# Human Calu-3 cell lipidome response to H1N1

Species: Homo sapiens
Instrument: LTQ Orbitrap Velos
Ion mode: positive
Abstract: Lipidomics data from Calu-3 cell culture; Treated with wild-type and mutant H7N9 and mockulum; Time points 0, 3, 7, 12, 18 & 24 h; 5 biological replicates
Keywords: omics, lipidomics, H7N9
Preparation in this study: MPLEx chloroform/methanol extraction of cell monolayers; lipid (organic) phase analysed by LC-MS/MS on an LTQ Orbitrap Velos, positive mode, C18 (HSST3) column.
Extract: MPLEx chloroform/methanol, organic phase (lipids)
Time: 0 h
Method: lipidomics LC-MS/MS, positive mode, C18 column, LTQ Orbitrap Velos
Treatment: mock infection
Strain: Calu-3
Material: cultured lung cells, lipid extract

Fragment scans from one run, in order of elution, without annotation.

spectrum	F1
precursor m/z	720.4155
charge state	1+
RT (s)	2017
Mass	Relative %
184.046	100
241.261	15
327.176	15
514.114	21
515.046	34
519.375	6
526.598	7
582.154	12
601.578	20
621.455	67
629.432	11
658.552	7
660.426	36
662.866	7
676.537	6
677.438	20
702.373	7
703.379	37

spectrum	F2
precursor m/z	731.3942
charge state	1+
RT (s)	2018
Mass	Relative %
184.000	32
217.095	36
297.148	32
339.349	42
348.262	45
469.948	28
574.439	41
643.318	100
646.624	28
688.270	71
689.381	36
697.703	43
702.202	34
707.694	76
712.677	34
713.649	38
717.439	56
722.395	65

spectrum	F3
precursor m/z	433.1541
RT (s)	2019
Mass	Relative %
147.151	3
159.005	4
189.223	6
190.217	2
193.115	2
197.244	2
205.053	8
213.788	2
215.109	13
223.106	6
226.979	6
245.054	12
279.031	44
317.090	3
321.011	60
321.841	1
377.078	100
379.370	2

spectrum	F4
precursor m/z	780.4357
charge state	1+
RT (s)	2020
Mass	Relative %
184.016	16
223.985	17
321.147	26
516.282	30
571.917	18
656.676	36
705.438	45
720.494	59
721.654	100
724.354	47
732.349	39
762.444	31
763.140	23
764.234	19
767.160	11
771.301	41

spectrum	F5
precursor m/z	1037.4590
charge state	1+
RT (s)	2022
Mass	Relative %
649.674	15
653.519	17
660.921	13
707.519	12
767.776	23
795.596	15
921.174	14
929.834	12
934.353	14
952.113	23
976.962	31
979.695	12
993.248	24
995.103	12
999.621	14
1014.236	18
1019.601	100
1020.354	30

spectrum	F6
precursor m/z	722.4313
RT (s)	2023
Mass	Relative %
184.143	12
327.010	23
423.941	48
486.312	14
497.415	53
506.758	15
517.152	28
538.802	52
571.016	60
610.522	40
621.489	63
625.956	100
637.133	25
660.378	58
662.362	22
666.567	21
698.032	62
705.639	70

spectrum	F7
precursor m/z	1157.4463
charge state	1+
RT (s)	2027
Mass	Relative %
106.888	2
176.056	2
193.810	2
267.242	2
361.372	2
380.395	2
453.106	2
481.075	7
529.128	2
551.679	2
624.487	2
629.170	2
669.189	3
683.227	6
684.235	19
685.230	100
711.118	3
1101.385	23

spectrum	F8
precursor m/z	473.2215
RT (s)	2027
Mass	Relative %
117.010	3
147.020	7
147.117	1
165.031	6
210.992	3
229.002	4
305.033	4
305.129	4
361.094	8
361.192	100
387.147	2
417.158	49
417.255	77
473.221	38

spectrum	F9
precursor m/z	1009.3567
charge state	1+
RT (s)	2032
Mass	Relative %
896.324	5
897.266	20
951.553	3
952.380	21
953.336	100
954.300	3

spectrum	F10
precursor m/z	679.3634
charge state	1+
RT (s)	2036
Mass	Relative %
184.069	49
267.282	16
279.221	19
323.222	20
359.260	22
366.698	16
373.367	34
385.289	21
602.604	30
605.395	14
619.559	35
620.376	16
623.248	19
637.451	16
649.057	18
652.406	41
661.350	100
662.517	96

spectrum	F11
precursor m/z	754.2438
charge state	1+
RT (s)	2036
Mass	Relative %
133.981	2
146.982	18
184.073	100
252.241	1
260.755	2
329.167	2
490.030	1
549.489	3
571.467	9
613.115	4
617.370	2
631.130	4
640.125	2
655.493	9
656.493	8
671.170	15
695.449	3
706.468	1

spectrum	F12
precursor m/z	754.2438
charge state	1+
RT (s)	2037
Mass	Relative %
183.997	33
470.211	10
472.260	10
501.290	9
655.536	100
657.997	9
669.223	9
693.685	11
695.457	52
696.413	12
698.266	88
709.297	10
718.395	12
725.892	9
727.298	23
735.646	23
736.517	72
745.034	12

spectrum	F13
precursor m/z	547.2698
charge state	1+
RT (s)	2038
Mass	Relative %
193.250	8
319.353	10
339.346	18
451.225	8
459.266	14
461.669	10
483.895	9
485.549	9
487.065	29
489.365	14
491.209	18
502.841	8
503.593	12
511.038	8
519.254	9
528.677	48
529.498	69
530.474	100

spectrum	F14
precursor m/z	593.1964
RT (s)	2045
Mass	Relative %
104.107	5
120.982	2
138.993	5
184.074	2
285.006	20
315.057	1
363.171	1
373.110	13
463.048	4
479.080	32
497.092	3
537.133	100

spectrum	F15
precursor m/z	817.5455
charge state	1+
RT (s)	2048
Mass	Relative %
90.012	7
163.113	15
177.202	6
184.073	100
185.017	7
185.077	10
213.087	5
219.174	72
259.192	6
297.987	8
374.057	7
465.990	6
678.621	6
700.271	5

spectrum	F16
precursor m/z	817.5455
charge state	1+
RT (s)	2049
Mass	Relative %
184.007	9
219.143	14
479.287	5
576.327	77
577.071	3
631.494	4
632.339	100
669.345	5
688.458	17
719.562	11
755.301	3
757.536	4
758.647	9
760.169	5
775.772	4
781.415	8
782.108	3
799.685	19

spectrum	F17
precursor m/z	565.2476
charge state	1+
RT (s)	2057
Mass	Relative %
215.114	4
241.194	4
243.063	1
271.142	15
279.169	5
335.139	20
371.100	1
423.438	2
424.468	6
452.992	8
505.086	3
506.003	1
507.287	2
509.174	100
546.560	6
547.382	31
548.355	8
549.427	1

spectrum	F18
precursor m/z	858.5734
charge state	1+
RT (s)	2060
Mass	Relative %
183.991	100
409.437	8
440.388	7
474.193	7
560.492	8
598.391	9
651.577	13
673.645	41
674.880	12
704.442	8
746.174	6
771.525	69
772.156	11
798.619	13
799.408	16
840.586	27
844.486	6
854.502	13

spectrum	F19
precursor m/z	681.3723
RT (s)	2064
Mass	Relative %
295.031	19
360.403	35
371.207	25
381.214	24
432.917	19
535.277	27
544.462	24
557.547	34
581.511	27
591.921	20
612.748	18
617.374	17
618.332	20
621.061	44
635.334	20
636.811	20
637.806	30
663.186	100

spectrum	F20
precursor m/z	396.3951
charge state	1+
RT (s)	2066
Mass	Relative %
147.019	3
159.081	11
175.016	6
175.030	3
176.179	3
184.855	3
204.014	3
205.043	4
223.051	100
241.062	33

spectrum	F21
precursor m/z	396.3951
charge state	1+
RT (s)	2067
Mass	Relative %
161.011	8
223.080	100
241.036	25
289.141	9
298.151	28
307.039	14
312.301	20
335.983	11
337.113	23
338.147	15
341.192	19
351.159	23
352.782	13
354.186	37
355.112	21
360.327	16
378.187	45
379.329	24

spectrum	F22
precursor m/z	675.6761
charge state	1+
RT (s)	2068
Mass	Relative %
161.113	14
285.303	19
358.146	12
403.353	15
448.146	13
475.332	20
563.295	12
577.393	19
589.295	16
590.578	13
603.304	21
615.611	57
616.418	13
617.254	36
619.245	38
631.083	12
632.467	14
657.519	100

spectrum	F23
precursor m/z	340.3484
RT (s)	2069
Mass	Relative %
185.091	2
199.218	2
213.208	2
214.248	2
227.148	2
241.198	2
242.259	2
255.228	2
256.315	2
269.285	2
270.211	3
284.275	2
303.228	3
304.313	3
305.286	43
322.306	7
323.298	100
340.350	13

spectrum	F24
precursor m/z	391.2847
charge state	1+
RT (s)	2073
Mass	Relative %
113.025	34
148.936	84
166.949	12
195.095	1
251.072	3
260.985	20
279.089	100
333.168	2
335.159	2
373.332	7
374.392	1

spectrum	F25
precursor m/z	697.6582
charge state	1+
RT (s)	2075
Mass	Relative %
382.168	6
451.245	8
481.113	7
499.332	9
549.747	8
571.318	9
577.482	22
599.643	100
634.939	7
637.636	9
638.616	16
656.376	6
661.168	6
664.193	6
669.750	15
679.403	43
680.650	15
688.691	13

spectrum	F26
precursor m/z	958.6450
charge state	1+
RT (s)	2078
Mass	Relative %
621.346	99
677.639	33
680.285	35
809.467	100
837.196	38
838.681	38
857.788	42
861.261	57
869.843	43
871.828	89
873.589	44
882.724	27
898.493	64
901.617	48
907.514	27
922.495	54
940.471	67
942.389	41

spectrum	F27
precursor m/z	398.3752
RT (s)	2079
Mass	Relative %
223.970	75
227.098	28
246.138	25
256.237	21
257.146	17
274.173	21
283.124	36
285.959	44
310.153	32
328.199	23
332.306	23
351.933	35
353.882	37
356.376	28
357.117	19
362.060	19
380.292	100
385.018	30

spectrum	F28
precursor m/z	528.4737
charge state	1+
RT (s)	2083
Mass	Relative %
359.770	10
383.095	10
388.038	11
409.106	11
440.232	12
443.081	27
446.387	16
468.280	55
469.447	26
470.438	25
482.253	20
484.415	30
493.380	12
498.317	11
500.394	11
510.283	80
511.296	100
519.385	22

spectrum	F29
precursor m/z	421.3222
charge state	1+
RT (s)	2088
Mass	Relative %
127.105	43
128.068	28
129.105	10
149.128	12
154.994	12
261.328	10
275.215	17
276.173	38
277.109	36
291.285	19
293.260	10
295.033	30
309.212	19
361.071	37
363.109	19
375.398	14
403.288	100
404.195	11

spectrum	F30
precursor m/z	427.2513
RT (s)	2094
Mass	Relative %
111.093	2
129.066	12
141.179	2
165.053	3
178.985	23
195.073	2
247.013	31
261.041	36
263.077	2
269.190	100
287.305	23
329.144	42
345.157	2
367.086	2
369.169	2
409.280	5
410.315	3
411.311	2

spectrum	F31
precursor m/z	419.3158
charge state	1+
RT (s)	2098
Mass	Relative %
113.088	10
127.068	50
141.066	13
148.994	5
166.978	1
261.050	21
275.074	100
279.131	4
289.060	29
293.169	17
307.232	5
401.315	1

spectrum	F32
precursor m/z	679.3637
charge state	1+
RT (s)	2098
Mass	Relative %
177.204	10
183.960	53
373.346	17
388.103	11
423.143	8
478.002	13
534.238	10
593.902	14
616.864	7
617.779	10
618.887	10
620.755	9
633.744	9
635.460	10
660.900	23
661.710	100
662.618	58
670.761	19

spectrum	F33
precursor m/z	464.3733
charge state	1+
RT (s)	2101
Mass	Relative %
171.198	5
271.107	1
275.335	2
310.278	2
372.176	1
378.276	1
379.100	3
404.121	5
405.428	2
406.362	2
418.415	3
419.328	100
420.319	4
438.832	1
445.712	4
446.332	15
447.259	24
458.807	2

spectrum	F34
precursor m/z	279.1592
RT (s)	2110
Mass	Relative %
107.090	4
149.047	19
154.981	5
159.160	3
167.082	36
179.136	10
191.203	3
204.993	59
217.251	10
219.143	8
221.167	6
223.154	31
233.132	14
236.996	16
237.770	7
261.273	92
262.093	6
279.157	100

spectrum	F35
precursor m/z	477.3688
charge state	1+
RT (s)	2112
Mass	Relative %
207.227	6
292.113	6
305.177	8
335.086	8
337.154	13
371.901	7
389.339	6
392.081	6
413.803	6
414.910	6
417.052	29
418.167	12
419.000	13
430.851	7
434.192	10
459.308	100
460.130	58
461.052	12

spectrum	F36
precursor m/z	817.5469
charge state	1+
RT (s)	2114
Mass	Relative %
91.894	7
120.966	9
172.955	6
184.073	100
185.078	16
313.273	22
349.040	5
385.275	15
400.946	5
407.258	16
422.255	5
451.796	5
494.783	6
567.495	6
642.069	6

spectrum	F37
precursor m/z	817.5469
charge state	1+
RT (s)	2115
Mass	Relative %
381.265	7
433.252	42
449.232	7
461.433	7
505.283	100
507.187	17
566.395	9
596.939	9
632.681	11
719.567	15
732.653	8
758.508	17
760.457	9
770.773	9
781.683	9
792.440	9
799.547	29
800.591	18

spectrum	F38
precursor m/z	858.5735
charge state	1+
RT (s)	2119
Mass	Relative %
184.033	100
184.973	8
546.217	8
673.717	24
683.456	6
743.286	6
771.671	29
772.597	7
773.381	6
774.929	5
776.193	6
797.459	8
798.650	7
799.735	9
813.041	5
840.495	15
841.507	13
849.620	11

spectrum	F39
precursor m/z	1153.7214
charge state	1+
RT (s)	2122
Mass	Relative %
407.942	37
594.495	30
606.698	23
726.797	27
787.142	67
907.790	56
937.389	29
943.981	100
1014.188	42
1080.620	24
1089.121	39
1093.435	37
1110.158	23
1113.555	45
1126.543	55
1132.469	64
1139.905	41
1141.251	93

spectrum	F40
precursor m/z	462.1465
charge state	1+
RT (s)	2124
Mass	Relative %
178.126	5
290.209	3
307.215	2
344.076	2
352.972	6
381.192	2
399.853	3
401.323	3
402.309	5
404.807	3
420.133	3
421.132	3
424.021	3
426.302	5
427.147	2
444.369	14
445.127	100
453.932	2

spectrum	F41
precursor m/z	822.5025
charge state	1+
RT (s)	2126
Mass	Relative %
386.114	29
386.896	2
604.335	100
605.431	2
639.449	2
724.702	2
763.567	6
804.368	1
822.493	64

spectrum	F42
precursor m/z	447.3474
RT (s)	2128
Mass	Relative %
141.109	33
149.082	7
179.121	6
289.057	92
307.274	23
325.839	6
347.320	6
349.037	6
386.941	17
388.063	14
404.778	9
411.179	17
419.258	8
420.267	6
424.767	10
426.662	6
429.294	50
430.854	100

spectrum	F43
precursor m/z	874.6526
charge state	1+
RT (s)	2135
Mass	Relative %
582.617	8
590.315	10
685.309	8
689.665	100
690.794	11
722.710	5
735.419	6
754.647	12
762.381	5
787.599	34
789.739	6
793.551	6
815.697	16
855.575	5
856.622	31
857.536	10
860.482	7
865.539	8

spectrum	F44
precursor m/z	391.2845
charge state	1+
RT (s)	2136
Mass	Relative %
148.961	80
166.963	15
233.081	1
251.104	2
260.972	28
279.112	100
331.091	1
373.315	3
391.290	3

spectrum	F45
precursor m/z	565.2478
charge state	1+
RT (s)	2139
Mass	Relative %
271.131	1
321.042	1
335.178	2
363.132	3
371.091	1
377.149	3
397.131	1
453.135	5
505.441	1
507.263	1
509.149	100
521.643	1
529.216	1
535.332	10
546.237	2
547.405	12
548.324	5

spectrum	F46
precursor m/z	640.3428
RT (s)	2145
Mass	Relative %
284.170	22
287.205	15
375.855	21
439.224	16
510.832	17
556.365	24
565.997	33
576.418	18
580.414	75
582.138	100
583.207	31
596.058	67
598.412	38
602.104	16
613.975	17
622.220	60
623.217	34
631.722	18

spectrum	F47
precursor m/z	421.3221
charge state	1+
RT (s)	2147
Mass	Relative %
127.037	67
128.103	30
141.148	22
154.989	14
262.114	24
263.190	24
275.124	25
276.078	95
277.157	100
291.101	28
294.153	30
295.217	28
309.159	13
361.072	28
363.253	18
403.158	95
404.244	66
411.848	18

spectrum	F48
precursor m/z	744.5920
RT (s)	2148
Mass	Relative %
184.018	100
405.357	22
406.268	9
431.253	12
432.330	9
433.442	7
459.312	25
460.331	26
504.393	9
603.620	12
627.231	4
659.241	11
683.756	4
684.544	15
685.469	18
686.533	5
726.543	19
727.161	10

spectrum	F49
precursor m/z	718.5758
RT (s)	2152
Mass	Relative %
183.967	100
217.063	6
219.171	4
482.530	3
533.426	3
598.390	3
620.465	3
633.237	3
644.340	3
645.421	4
657.299	3
660.704	4
661.803	3
682.190	6
696.321	4
700.098	11
701.674	9
707.110	4

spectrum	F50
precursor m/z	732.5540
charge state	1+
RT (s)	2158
Mass	Relative %
183.982	100
420.271	1
465.492	1
547.452	2
549.411	3
587.301	1
628.860	1
645.454	1
672.107	2
673.578	5
676.386	2
686.748	2
689.619	1
702.012	2
710.227	1
713.829	5
714.642	3
715.523	3

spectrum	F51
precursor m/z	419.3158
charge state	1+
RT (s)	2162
Mass	Relative %
113.073	7
127.053	43
141.100	14
148.966	10
261.097	23
275.022	100
279.185	3
289.092	31
293.163	15
303.116	1
307.127	3

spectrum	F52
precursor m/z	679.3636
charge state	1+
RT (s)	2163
Mass	Relative %
184.016	42
399.224	16
423.436	21
441.151	18
505.271	16
533.411	18
534.490	17
573.975	17
581.330	21
594.144	17
619.157	25
620.631	33
623.532	24
635.335	19
636.578	18
661.447	85
662.549	100
669.930	23

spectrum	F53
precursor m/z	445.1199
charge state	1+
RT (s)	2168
Mass	Relative %
174.167	7
223.193	3
297.224	9
311.240	22
325.139	4
341.098	8
364.996	7
368.318	3
371.275	7
382.199	3
386.472	3
399.339	3
402.708	4
403.671	4
412.384	6
427.187	21
429.003	100
436.264	3

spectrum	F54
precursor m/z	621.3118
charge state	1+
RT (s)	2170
Mass	Relative %
213.088	1
215.074	1
241.193	3
244.973	1
271.078	4
279.025	2
295.090	1
321.045	1
335.142	4
351.293	1
377.064	4
433.082	13
453.083	3
509.144	15
557.561	1
565.235	42
603.373	1
621.304	100

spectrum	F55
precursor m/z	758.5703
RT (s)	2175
Mass	Relative %
183.961	100
281.050	18
282.099	3
341.039	4
355.155	3
364.260	3
429.116	16
430.176	3
503.103	23
504.167	6
617.481	2
659.554	2
673.561	2
699.481	7
702.350	3
736.823	2
740.475	18
741.297	6

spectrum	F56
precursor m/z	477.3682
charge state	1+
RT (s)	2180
Mass	Relative %
251.256	5
269.109	5
337.150	7
370.169	7
392.238	8
400.189	6
417.253	25
419.264	10
432.702	11
434.214	12
435.046	9
435.753	5
442.195	12
459.363	100
460.384	55
469.280	8
471.191	9
477.370	68

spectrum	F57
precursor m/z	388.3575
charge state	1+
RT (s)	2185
Mass	Relative %
105.038	11
122.025	25
122.943	1
299.124	1
302.987	1
328.190	1
330.122	1
331.209	1
345.119	1
347.013	1
370.245	2
371.326	6
388.352	100

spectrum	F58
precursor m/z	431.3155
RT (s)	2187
Mass	Relative %
98.984	100
172.976	1
208.953	39
210.950	19
312.298	2
318.922	4
320.919	8
343.016	2
361.026	3
372.962	2
413.076	2

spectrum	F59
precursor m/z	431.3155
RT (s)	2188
Mass	Relative %
125.119	2
141.111	1
208.906	11
210.885	6
273.128	2
289.143	1
307.251	1
312.369	3
318.900	54
320.072	2
320.884	100
321.854	2
343.095	4
373.044	2
403.998	1
413.213	3

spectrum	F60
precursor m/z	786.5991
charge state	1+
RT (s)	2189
Mass	Relative %
166.160	2
184.002	100
448.229	2
503.506	4
504.397	3
522.469	2
568.518	6
569.463	2
601.706	2
624.437	2
688.425	3
693.020	3
712.534	3
726.414	3
727.510	7
743.395	3
768.478	9
769.215	6

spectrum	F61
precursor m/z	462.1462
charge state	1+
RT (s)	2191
Mass	Relative %
183.041	6
330.190	7
344.796	7
368.751	8
377.374	25
385.085	6
399.952	15
402.404	30
405.265	7
411.443	7
426.308	11
432.458	9
434.257	9
435.131	9
443.348	29
444.415	53
445.209	100
445.923	10

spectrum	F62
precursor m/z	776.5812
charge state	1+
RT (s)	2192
Mass	Relative %
184.082	100
184.932	7
420.040	11
463.254	6
496.187	4
542.291	4
552.625	7
591.600	82
652.560	6
656.729	5
663.211	7
678.531	5
702.458	7
717.363	12
740.691	5
758.531	65
759.352	14
770.595	5

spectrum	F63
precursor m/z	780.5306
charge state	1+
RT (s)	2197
Mass	Relative %
139.884	4
140.896	4
146.982	31
184.073	100
209.830	4
428.896	5
457.020	3
474.311	4
575.501	15
597.484	26
624.525	4
699.719	4
710.769	4
720.390	10
721.472	7
733.354	4

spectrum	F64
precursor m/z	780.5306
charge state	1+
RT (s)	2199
Mass	Relative %
184.074	7
422.282	3
481.411	5
562.383	10
563.427	3
589.525	2
597.488	22
598.719	3
657.693	2
662.869	3
680.876	3
682.683	3
720.661	15
721.551	100
722.153	3
737.895	4
762.528	10
763.541	3

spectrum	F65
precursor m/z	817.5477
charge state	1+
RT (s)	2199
Mass	Relative %
117.836	4
184.073	100
185.076	13
195.002	5
250.800	3
324.790	3
331.314	3
338.148	3
380.245	15
464.127	4
498.750	3
519.532	4
643.533	4
724.538	4
728.999	4
760.975	4
805.771	3

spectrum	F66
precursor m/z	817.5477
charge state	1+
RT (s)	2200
Mass	Relative %
301.237	19
320.962	26
342.276	22
505.308	61
524.547	18
632.892	60
688.527	22
693.634	18
719.682	95
729.679	20
753.091	18
757.623	29
758.585	100
779.918	38
782.573	18
791.034	64
799.623	75
800.674	52

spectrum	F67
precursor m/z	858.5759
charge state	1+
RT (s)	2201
Mass	Relative %
183.963	100
207.947	13
305.053	9
503.281	11
675.177	11
716.305	14
738.551	13
760.634	12
768.558	10
771.614	32
796.951	10
798.618	14
799.531	16
816.227	21
834.950	11
840.269	33
841.186	34
849.366	20

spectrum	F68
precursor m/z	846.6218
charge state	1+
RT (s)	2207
Mass	Relative %
184.089	12
409.097	20
410.401	11
484.365	11
504.597	19
506.283	12
522.524	15
661.746	100
728.623	14
748.599	13
759.689	21
784.777	10
787.477	21
802.808	11
816.366	15
828.516	53
829.506	33
830.826	9

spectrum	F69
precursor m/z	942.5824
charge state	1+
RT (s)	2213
Mass	Relative %
385.122	19
606.108	19
608.854	12
614.421	13
640.445	15
817.812	14
820.540	20
822.804	13
855.789	73
857.360	100
865.808	21
872.372	18
882.539	17
883.483	32
906.298	12
920.708	11
924.389	94
925.339	32

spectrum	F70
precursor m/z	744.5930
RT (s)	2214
Mass	Relative %
184.021	100
311.239	4
503.181	3
504.364	5
603.636	22
646.359	4
657.466	4
659.755	5
672.064	3
680.345	3
684.693	7
685.713	13
691.692	3
701.709	6
708.187	6
714.606	3
726.367	17
727.453	9

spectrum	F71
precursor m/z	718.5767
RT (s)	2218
Mass	Relative %
183.985	100
217.175	5
219.271	4
220.124	3
465.096	15
478.390	3
482.412	4
483.237	6
532.532	3
577.605	6
656.607	2
658.235	5
660.324	3
662.467	7
699.931	4
700.890	4
701.506	10
718.578	26

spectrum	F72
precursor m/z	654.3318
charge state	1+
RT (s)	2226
Mass	Relative %
311.369	37
339.296	32
446.229	55
535.570	31
567.323	34
569.062	84
574.222	59
575.259	55
588.144	41
594.453	44
596.081	64
597.568	41
610.145	32
632.215	90
635.548	42
636.436	100
637.643	47
645.579	67

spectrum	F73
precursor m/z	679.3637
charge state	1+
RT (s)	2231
Mass	Relative %
184.055	41
309.217	30
407.290	26
449.452	25
521.201	22
546.208	26
558.186	20
561.116	22
586.780	24
594.265	27
602.870	33
616.677	26
618.966	55
630.407	25
652.138	34
660.859	70
661.653	69
662.448	100

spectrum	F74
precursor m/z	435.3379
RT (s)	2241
Mass	Relative %
98.984	100
100.988	2
208.952	11
210.950	37
212.947	13
320.918	2
322.916	7
324.914	2
